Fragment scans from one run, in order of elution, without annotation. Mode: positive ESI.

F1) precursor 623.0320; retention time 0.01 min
125.992:47 287.947:46 289.944:73 291.937:47 329.958:45 331.953:117 351.959:95 373.961:48 393.971:237 395.964:41 413.978:113 415.969:142 455.988:197 457.984:58 475.993:236 477.989:390 478.987:55 540.006:999 541.009:121 558.018:330 559.017:43 623.031:937

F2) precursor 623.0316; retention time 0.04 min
289.943:42 290.926:48 329.954:49 331.953:104 333.949:41 351.957:96 353.955:52 373.964:46 393.969:228 395.966:57 413.976:144 415.971:159 455.988:242 457.984:54 475.994:208 477.988:442 478.987:51 540.006:951 541.007:126 558.018:358 559.019:43 623.031:999

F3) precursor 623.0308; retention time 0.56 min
125.989:41 287.946:54 289.944:81 329.954:38 331.951:105 351.958:64 353.954:76 373.960:40 393.969:190 394.973:35 395.965:47 413.978:103 415.971:130 455.987:180 457.984:68 475.991:213 477.005:35 477.988:348 540.005:999 541.008:151 558.015:259 623.032:932

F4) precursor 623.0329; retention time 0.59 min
125.991:43 287.947:73 289.941:80 331.951:123 351.958:77 353.954:49 373.961:64 393.971:233 395.966:54 413.975:165 415.973:113 416.966:42 455.988:192 457.983:91 475.994:249 477.990:418 478.983:61 540.007:952 541.009:137 558.016:356 559.017:58 623.033:999

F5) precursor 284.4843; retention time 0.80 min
110.071:999 111.076:49 112.088:62 129.103:92 156.076:504 162.103:91 166.061:88 169.099:82 176.117:56 185.103:125 186.121:77 207.124:187 211.118:859 212.121:50 217.108:134 228.144:276 229.145:61 231.125:166 235.116:461 236.118:59 249.140:60 253.129:194

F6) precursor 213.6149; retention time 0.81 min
95.060:69 99.088:29 110.071:999 111.075:116 112.084:75 122.061:27 129.104:60 130.085:26 138.066:31 141.106:27 156.077:348 157.079:29 162.100:74 163.101:29 166.057:33 167.094:37 169.101:29 170.097:30 185.098:53 194.091:37 207.125:110 211.119:251

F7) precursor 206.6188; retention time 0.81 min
98.062:24 102.055:30 108.056:26 110.071:999 111.071:31 129.103:66 130.049:131 132.080:26 138.064:45 139.089:31 156.076:32 157.004:35 164.960:22 165.078:33 166.063:31 175.096:35 175.118:77 176.079:42 176.116:154 179.017:34 195.119:25 203.125:34

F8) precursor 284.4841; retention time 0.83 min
110.071:999 111.073:58 112.087:89 129.101:75 138.065:72 156.077:741 162.103:105 166.061:122 169.098:103 185.102:166 186.123:67 207.124:243 211.119:947 212.119:92 217.107:106 228.145:382 231.124:145 235.118:709 236.122:89 249.140:57 253.129:306 266.169:67

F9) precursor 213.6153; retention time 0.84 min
95.061:81 110.071:999 111.072:59 112.086:38 112.113:21 115.087:44 138.067:20 141.100:21 143.082:21 152.072:34 156.076:286 157.077:30 162.102:130 166.061:23 169.094:45 174.104:29 175.121:44 185.102:60 194.092:26 207.123:87 208.130:30 211.118:220

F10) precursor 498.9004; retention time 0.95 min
158.964:999 159.969:17 177.059:54 191.075:191 192.081:15 200.040:33 207.050:22 226.950:835 227.952:25 228.958:19 345.151:25 359.166:42 360.168:35 362.137:14 363.161:37 410.270:17 412.193:19 430.201:116 431.207:22 432.182:18 432.246:20 497.309:28

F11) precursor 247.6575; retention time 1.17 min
110.071:999 111.073:77 112.086:85 129.099:123 138.064:55 148.059:90 156.078:133 166.061:157 175.118:55 176.117:212 183.148:113 195.113:84 203.130:63 204.111:66 209.138:70 221.138:199 229.153:255 231.124:954 232.127:132 235.118:239 237.132:50 238.166:55

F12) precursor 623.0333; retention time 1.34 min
269.935:47 287.942:48 289.944:67 291.934:64 329.959:49 331.953:113 351.960:75 353.957:54 391.968:47 393.974:159 395.970:60 413.972:131 414.971:46 415.971:173 455.987:164 475.995:180 477.985:423 478.990:50 540.006:919 541.005:170 558.018:407 623.031:999

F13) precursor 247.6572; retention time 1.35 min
110.071:579 112.088:138 115.088:46 129.104:73 156.078:52 166.062:66 167.080:46 176.116:105 183.113:55 183.145:76 192.109:52 195.110:87 203.126:64 205.107:47 221.139:141 226.152:57 229.152:124 231.124:999 232.126:178 235.117:89 237.137:69 238.166:105

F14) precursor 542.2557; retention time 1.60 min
127.086:266 129.102:63 147.076:168 155.081:332 171.076:184 187.108:316 204.133:62 226.118:61 227.103:87 244.128:999 245.132:148 261.154:56 268.129:65 300.121:58 301.149:199 357.177:158 374.202:159 389.167:55 414.197:275 415.197:88 486.220:62 542.255:84

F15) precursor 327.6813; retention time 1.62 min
110.071:999 111.072:53 129.102:172 136.076:35 138.064:37 156.076:108 166.059:42 175.118:79 181.107:54 187.073:46 187.104:43 209.102:157 213.123:44 227.113:699 228.115:72 230.113:38 240.132:46 241.117:43 251.150:35 290.159:47 298.138:105 308.170:50

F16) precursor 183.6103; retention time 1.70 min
95.050:24 107.050:19 110.071:999 111.074:78 114.055:12 116.070:49 119.049:71 123.043:78 136.075:142 137.077:21 138.065:15 139.086:22 147.044:41 156.076:54 157.089:10 162.104:14 165.057:13 166.060:10 178.133:10

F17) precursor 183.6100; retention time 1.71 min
95.050:24 110.071:999 111.074:74 114.056:29 116.070:45 119.049:48 120.082:11 123.044:57 136.075:107 137.075:16 138.066:10 139.085:15 147.045:23 156.075:62 157.096:42 162.103:11 166.062:12 178.134:23

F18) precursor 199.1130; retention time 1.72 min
95.049:12 100.072:13 110.071:999 111.074:79 114.972:13 134.073:14 136.085:15 138.065:37 140.082:12 141.067:31 143.116:20 156.077:38 164.082:19 166.061:140 169.097:18 169.134:16 175.120:20 178.133:88 181.109:69 190.134:13 197.091:105 197.125:30

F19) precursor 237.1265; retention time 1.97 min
110.070:94 112.087:65 115.087:74 122.076:34 128.054:42 129.102:117 130.049:46 136.077:33 139.095:35 146.059:999 147.063:106 147.112:49 158.093:58 169.099:32 173.124:33 175.120:85 184.101:32 192.103:37 195.088:33 197.105:48 227.111:48 237.129:34

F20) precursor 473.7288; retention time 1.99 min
129.101:427 143.082:157 143.117:999 159.077:110 171.074:179 173.057:133 177.086:377 186.122:145 187.107:515 188.102:121 215.099:134 226.120:200 227.066:137 244.094:161 288.154:130 299.174:199 301.154:126 302.096:129 388.668:138 389.178:181 414.203:162 471.223:199

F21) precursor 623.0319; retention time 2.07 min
125.992:34 289.942:72 292.920:41 331.953:90 351.961:91 353.956:54 373.964:40 393.968:170 395.964:65 413.975:119 415.969:126 455.989:132 457.982:73 475.993:172 477.989:306 496.001:34 540.006:840 541.013:144 558.015:283 623.032:999

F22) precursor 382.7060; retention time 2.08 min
110.071:304 127.091:153 129.103:262 155.083:204 164.085:180 166.060:154 171.077:196 175.118:186 187.108:999 208.075:156 225.096:455 226.154:147 227.105:161 229.120:177 231.123:264 244.128:280 251.150:153 254.162:534 269.158:235 283.176:215 311.179:160 339.181:180

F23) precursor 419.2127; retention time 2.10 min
129.099:128 148.059:123 155.080:151 169.131:212 171.074:245 187.108:999 188.112:241 197.102:531 199.110:184 204.106:115 214.128:473 217.081:162 226.123:124 228.100:131 244.128:191 260.124:135 261.125:129 263.109:139 320.126:137 384.200:470 385.202:140 416.259:140

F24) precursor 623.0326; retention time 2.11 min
129.102:47 269.935:52 287.944:48 289.943:53 291.939:46 311.946:69 331.956:74 351.957:84 353.949:54 373.964:77 391.974:48 393.968:206 413.978:156 415.969:175 455.986:209 457.994:52 475.991:174 477.986:306 540.007:999 541.011:120 558.014:326 623.031:981

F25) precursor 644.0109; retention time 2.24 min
147.113:105 171.076:120 175.118:94 187.109:176 189.084:72 199.109:99 226.153:196 244.166:999 245.168:94 300.115:87 315.202:137 317.144:107 330.112:381 331.111:83 401.146:118 414.194:93 457.200:256 486.220:233 488.193:147 580.311:561 581.311:79 644.004:114

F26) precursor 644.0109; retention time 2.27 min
110.074:97 129.101:90 143.117:156 147.113:100 171.076:175 175.118:138 187.108:115 226.153:159 244.133:97 244.165:999 245.164:127 287.138:98 300.119:125 315.202:161 330.113:708 457.203:475 486.213:130 488.200:202 580.309:537 581.306:138 582.318:101 644.009:89

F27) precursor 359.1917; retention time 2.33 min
110.072:58 116.071:33 129.101:91 136.075:51 141.099:44 143.117:199 144.126:28 155.082:36 156.075:28 169.096:33 171.078:53 171.110:27 183.148:172 185.103:32 189.085:999 190.095:41 198.126:26 211.108:34 212.107:26 212.147:25 231.095:51 244.164:30

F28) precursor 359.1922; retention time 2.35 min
110.071:43 129.103:61 130.053:33 136.074:41 141.104:32 143.117:197 147.074:27 147.112:30 148.062:39 166.062:25 171.073:60 175.113:49 183.147:281 184.150:26 189.086:999 190.090:98 199.108:30 209.095:27 211.142:65 226.149:31 244.127:29 261.143:39

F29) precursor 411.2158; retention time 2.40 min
110.067:51 127.085:102 129.102:64 137.077:45 155.080:109 158.092:60 171.079:86 187.106:999 188.112:117 197.104:54 228.134:61 233.132:57 244.131:185 245.133:68 283.185:51 294.158:73 311.183:143 323.184:75 340.208:87 357.175:73 368.200:164 369.205:59

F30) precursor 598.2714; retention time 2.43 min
127.086:134 130.048:113 141.067:265 159.075:358 171.078:137 187.072:281 189.087:113 240.129:167 244.128:999 245.077:114 245.133:165 262.102:182 301.153:107 321.190:210 329.155:142 339.197:226 414.197:322 430.225:132 453.244:101 511.250:276 515.221:335 598.266:299

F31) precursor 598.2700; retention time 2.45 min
129.101:82 141.064:122 147.076:107 159.076:280 171.074:117 187.069:101 214.121:92 227.103:113 240.134:150 244.129:999 260.159:71 262.102:78 301.152:109 339.201:134 353.186:72 408.230:78 414.201:354 430.229:128 511.246:156 512.251:76 515.222:359 598.273:226

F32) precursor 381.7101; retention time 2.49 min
110.069:49 119.048:59 129.102:247 130.051:35 136.075:999 137.078:75 147.043:112 173.127:40 181.098:132 202.091:41 211.118:53 215.138:421 216.140:36 222.123:36 239.114:51 239.149:228 240.133:199 257.125:49 292.127:52 343.232:77 351.177:36 367.205:49

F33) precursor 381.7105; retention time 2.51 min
119.047:62 129.067:42 129.101:323 136.075:999 137.079:52 146.091:53 147.043:98 181.095:131 202.087:37 211.120:42 215.138:414 216.144:38 222.123:56 239.113:69 239.149:208 240.099:44 240.132:253 257.128:40 292.127:55 343.231:60 351.166:47 367.207:60

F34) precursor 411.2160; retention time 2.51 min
127.086:90 136.076:45 139.088:46 155.081:168 167.080:39 171.075:67 181.095:100 187.107:999 188.111:118 219.136:107 228.134:72 233.131:123 240.133:41 244.133:43 245.095:115 245.130:47 283.193:46 294.157:52 311.182:161 357.176:79 368.200:146 369.200:49

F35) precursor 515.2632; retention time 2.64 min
110.072:502 115.083:51 129.100:137 130.083:60 147.114:140 155.088:110 217.135:92 226.155:291 244.134:75 244.165:999 245.165:112 248.153:72 266.158:198 267.165:55 268.129:69 277.083:89 341.179:55 395.205:100 483.277:57 483.768:65 488.289:112 515.262:123

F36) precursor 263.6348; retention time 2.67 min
110.071:999 111.072:52 129.101:38 136.076:29 138.066:34 141.067:78 143.117:102 147.112:47 156.074:74 157.134:55 166.062:88 178.130:30 181.109:102 209.104:194 210.083:32 223.154:48 227.113:838 228.116:70 234.124:73 244.164:148 245.139:53 251.149:133

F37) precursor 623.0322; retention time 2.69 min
269.934:36 289.945:60 291.935:39 329.955:36 331.950:101 351.961:76 353.952:55 354.942:40 373.960:40 393.970:250 413.977:151 415.971:150 455.989:166 457.984:72 475.993:247 477.988:364 478.990:44 540.007:997 541.007:153 558.016:369 559.023:49 623.033:999

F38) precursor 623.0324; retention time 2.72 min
204.972:39 287.948:49 289.949:41 309.949:38 311.948:49 331.950:81 349.972:43 351.954:65 393.968:237 413.974:123 415.975:170 416.964:75 455.987:188 457.982:61 475.991:193 477.989:395 478.980:46 493.997:39 540.006:999 541.007:132 558.017:311 623.030:951

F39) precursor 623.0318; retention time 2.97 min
148.060:80 181.097:162 197.129:66 213.086:56 241.082:63 259.089:108 289.943:79 331.952:132 333.951:64 351.960:94 393.969:171 413.978:130 415.975:101 455.987:183 475.990:170 477.988:299 478.983:71 540.006:918 541.009:112 558.018:244 621.292:53 623.034:999

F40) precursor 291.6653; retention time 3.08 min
107.048:66 110.072:186 116.072:63 120.078:69 124.041:53 129.068:64 129.101:999 136.074:547 165.137:90 169.134:108 183.151:63 195.116:151 202.085:91 215.138:916 216.144:69 222.122:143 235.117:86 240.134:943 241.135:107 247.110:325 254.148:76 275.097:78

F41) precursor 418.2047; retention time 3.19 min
112.090:140 129.102:188 143.119:182 147.074:132 155.080:257 173.090:999 175.119:168 185.092:224 187.071:241 189.084:143 202.118:218 203.103:323 209.091:291 227.104:156 240.145:150 244.128:139 247.114:161 268.133:226 286.150:978 287.147:186 315.202:178 388.179:306

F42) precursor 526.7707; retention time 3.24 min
110.072:165 147.076:77 155.087:67 166.053:70 171.075:102 172.111:63 203.102:999 204.107:77 223.156:235 226.088:66 226.117:94 240.134:95 244.129:358 251.148:210 257.160:63 283.103:69 301.156:133 341.217:302 342.222:70 361.202:87 379.209:68 430.228:81

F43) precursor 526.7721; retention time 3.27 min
110.071:80 127.087:54 129.103:71 155.081:89 187.108:72 203.102:999 204.102:57 223.154:307 224.158:55 226.117:136 239.149:58 240.133:64 244.129:234 244.162:73 245.128:60 251.149:163 257.162:52 270.190:335 301.148:129 341.212:163 361.194:90 379.203:70

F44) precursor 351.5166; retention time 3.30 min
110.071:999 120.082:388 129.102:258 136.074:322 138.124:127 155.081:199 156.077:126 178.131:394 203.101:313 217.130:166 223.155:891 224.157:156 231.119:123 239.106:151 239.149:170 240.134:373 244.162:153 251.151:401 252.154:135 253.112:215 254.162:167 344.171:147

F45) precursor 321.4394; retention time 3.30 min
110.072:799 111.072:106 120.083:189 129.100:268 130.047:145 136.071:151 145.097:118 156.074:121 173.122:119 175.118:214 176.118:219 203.128:122 226.127:152 227.103:107 231.123:999 232.124:163 235.117:142 240.143:129 244.162:254 249.094:129 266.163:104 305.136:105

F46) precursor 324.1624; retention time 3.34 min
110.071:72 112.087:53 120.080:35 153.100:28 155.085:27 175.118:64 183.124:62 183.150:68 195.075:31 200.151:88 210.087:34 213.086:103 227.110:62 229.155:114 244.138:37 245.137:27 254.122:40 255.108:102 269.157:45 271.147:99 272.135:999 273.137:175

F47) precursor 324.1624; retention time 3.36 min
112.086:43 120.079:23 157.109:28 178.090:57 183.122:36 183.149:70 195.077:24 199.070:23 200.149:93 210.089:47 212.102:22 213.086:100 227.114:31 229.154:96 244.138:23 245.146:25 254.123:27 255.108:59 269.161:37 271.150:62 272.134:999 273.138:125

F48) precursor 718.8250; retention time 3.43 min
129.068:142 155.080:121 171.076:265 187.107:139 244.128:644 272.123:142 300.116:482 301.119:175 301.148:154 414.202:230 415.140:216 428.181:192 511.251:318 512.256:126 628.265:144 654.796:999 655.293:455 655.795:207 681.320:382 715.860:137 716.365:155 718.823:439

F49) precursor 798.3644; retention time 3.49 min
127.086:42 155.080:100 175.085:63 187.107:89 244.128:68 268.129:75 284.123:50 325.149:53 327.127:84 345.140:45 357.176:188 424.182:78 442.191:141 454.228:999 455.232:225 456.235:47 511.251:263 512.251:57 612.262:160 613.274:43 780.354:64 798.365:557

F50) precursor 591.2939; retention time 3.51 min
110.071:346 129.101:64 148.060:86 157.098:118 171.077:75 178.133:77 185.091:307 187.108:74 223.155:520 224.159:60 235.092:348 244.128:106 251.148:315 314.133:74 332.145:999 333.146:173 361.197:123 379.206:122 424.717:161 425.218:63 501.230:87 591.295:214

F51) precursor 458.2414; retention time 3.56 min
127.085:129 129.102:174 131.119:66 143.081:99 143.117:92 155.080:98 171.077:207 175.118:134 183.148:78 187.105:70 203.102:999 204.104:133 230.114:122 239.150:78 240.135:154 242.148:131 268.132:73 286.142:81 344.144:75 373.170:119 456.249:160 458.237:158

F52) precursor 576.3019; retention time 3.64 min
110.071:53 155.091:70 183.148:51 195.112:38 217.118:454 218.122:40 235.118:154 244.128:70 249.098:47 259.135:40 266.124:192 314.170:999 315.171:165 363.177:225 364.179:36 405.721:55 419.719:106 420.220:56 500.234:73 573.313:119 574.314:40 576.298:96

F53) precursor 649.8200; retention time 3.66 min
195.111:25 217.118:304 218.120:36 221.102:30 235.118:28 285.101:82 296.159:28 314.170:999 315.173:159 349.162:25 363.175:50 388.168:130 388.669:60 413.161:104 436.696:33 479.242:33 493.236:81 493.737:49 541.764:26 573.314:64 647.273:40 649.821:134

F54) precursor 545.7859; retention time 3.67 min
127.086:220 155.081:367 169.134:50 171.076:86 185.091:44 203.102:999 204.105:98 242.113:188 260.124:593 261.127:70 311.180:71 318.165:41 366.693:163 367.194:68 368.202:51 373.170:312 374.174:74 402.228:60 444.736:43 456.246:47 465.257:42 545.786:99

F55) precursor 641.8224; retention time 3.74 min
183.149:28 195.112:36 217.117:367 218.121:43 235.117:69 266.124:41 269.105:179 314.170:999 315.173:169 363.176:110 380.171:134 380.673:57 391.171:31 397.165:139 428.697:34 471.239:41 485.240:77 485.740:45 533.764:30 573.314:78 631.276:39 641.823:110

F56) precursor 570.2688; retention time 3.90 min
120.080:32 129.102:18 133.060:24 136.075:38 169.096:58 171.076:63 177.102:58 197.128:30 213.088:67 215.138:165 225.122:20 230.113:999 231.116:97 233.129:25 243.133:196 244.132:40 261.123:29 272.124:31 299.137:21 329.180:71 332.159:29 342.199:27

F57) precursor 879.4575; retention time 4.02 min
127.086:36 155.081:82 187.108:75 244.128:36 256.127:42 268.128:43 325.150:55 341.216:42 357.175:119 426.233:40 454.229:999 455.231:251 456.234:35 495.292:46 505.276:49 511.250:542 512.253:142 523.286:123 693.357:90 721.387:158 722.393:53 879.459:898

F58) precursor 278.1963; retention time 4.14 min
120.080:96 129.102:635 130.105:43 132.101:26 136.076:32 169.133:19 181.134:46 183.148:131 197.128:25 210.159:174 211.145:45 226.155:21 227.139:21 228.170:278 229.154:999 230.157:130 231.111:50 238.153:45 254.149:108 255.150:19 256.166:257 257.167:39

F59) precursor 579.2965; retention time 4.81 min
120.080:35 141.103:30 147.076:36 155.081:58 167.081:54 169.096:51 183.148:67 185.163:82 211.143:39 212.102:105 213.159:32 217.132:42 229.154:999 230.157:155 245.127:59 256.128:44 309.144:76 320.160:107 373.170:34 419.190:32 440.252:37 534.221:90

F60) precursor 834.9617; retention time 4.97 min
136.075:257 181.096:183 229.154:999 230.112:235 230.157:148 244.128:148 292.128:799 293.132:145 377.181:432 421.170:789 422.172:184 428.215:151 430.208:176 617.295:167 624.877:333 625.380:204 686.397:147 689.395:148 730.379:235 790.412:246 791.421:142 834.962:850

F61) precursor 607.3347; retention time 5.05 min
133.061:37 136.075:83 155.081:54 183.148:90 185.164:102 211.143:29 213.086:111 213.159:125 217.132:64 230.113:999 231.116:120 245.128:78 252.134:50 261.123:30 337.223:212 338.225:42 365.217:173 366.218:39 376.223:40 399.202:48 581.341:34 594.321:59

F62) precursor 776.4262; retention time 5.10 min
230.113:125 245.112:999 246.116:128 296.195:74 331.161:102 342.182:44 355.161:39 383.227:65 395.264:55 455.265:58 473.276:115 496.312:46 527.283:38 583.323:276 584.326:92 608.340:51 626.350:116 627.353:63 707.407:149 708.409:64 725.418:316 726.422:120

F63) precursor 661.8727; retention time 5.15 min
211.143:40 217.132:33 229.154:210 230.113:73 242.147:32 244.129:33 245.113:999 246.116:120 286.175:57 298.176:82 300.191:33 342.180:62 355.160:39 383.228:183 384.230:46 397.243:135 455.264:81 472.292:33 496.312:146 497.315:42 583.323:176 584.325:63

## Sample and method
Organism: Staphylococcus aureus
MS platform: maXis
Study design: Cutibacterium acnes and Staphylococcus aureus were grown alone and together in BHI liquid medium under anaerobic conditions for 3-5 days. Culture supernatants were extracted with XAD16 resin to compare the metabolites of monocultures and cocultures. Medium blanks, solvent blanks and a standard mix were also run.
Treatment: monoculture
Setting: anaerobic culture
Strain: JE2
Medium: BHI liquid medium
Method: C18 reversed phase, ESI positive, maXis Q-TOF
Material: culture supernatant XAD16 extract
Title: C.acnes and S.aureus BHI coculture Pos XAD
